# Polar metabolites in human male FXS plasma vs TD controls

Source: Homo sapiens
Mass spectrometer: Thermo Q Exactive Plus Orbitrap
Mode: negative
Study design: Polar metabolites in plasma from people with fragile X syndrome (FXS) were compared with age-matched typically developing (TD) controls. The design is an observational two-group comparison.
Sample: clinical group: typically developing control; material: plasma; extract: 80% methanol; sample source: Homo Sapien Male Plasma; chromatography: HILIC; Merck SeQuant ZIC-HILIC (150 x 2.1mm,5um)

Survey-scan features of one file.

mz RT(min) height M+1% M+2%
226.189 1.98 3.3e5 - -
482.357 1.98 3.3e5 - -
217.152 1.98 2.7e5 - -
135.055 1.98 2.7e5 - -
244.138 1.98 1.6e5 - -
414.204 1.98 1.6e5 - -
436.352 1.98 1.2e5 - -
505.354 1.99 3.9e5 27 -
477.322 1.99 3.3e5 - -
407.280 1.99 3.0e5 - -
486.389 1.99 2.8e5 - -
411.312 1.99 2.5e5 - -
433.296 1.99 2.1e5 - -
673.480 1.99 2.0e5 - -
407.317 1.99 1.8e5 - -
459.312 1.99 1.7e5 - -
451.307 1.99 1.7e5 - -
319.265 1.99 1.5e5 - -
497.349 1.99 1.5e5 - -
495.369 1.99 1.4e5 - -
510.253 1.99 1.0e5 - -
231.033 1.99 8.6e4 - -
487.328 1.99 6.9e4 - -
182.130 2.01 7.1e5 - -
507.369 2.01 5.4e5 46 -
269.140 2.01 4.2e5 - -
417.301 2.01 3.9e5 - -
185.154 2.01 3.6e5 - -
415.322 2.01 2.9e5 31 -
409.296 2.01 2.8e5 - -
455.339 2.01 2.5e5 - -
213.149 2.01 1.7e5 - -
234.064 2.01 1.7e5 - -
129.091 2.01 1.5e5 - -
385.203 2.01 1.2e5 - -
367.286 2.01 1.1e5 - -
254.623 2.01 7.8e5 39 -
413.200 2.01 6.1e5 - -
481.281 2.01 5.1e5 28 -
256.101 2.01 4.8e5 - -
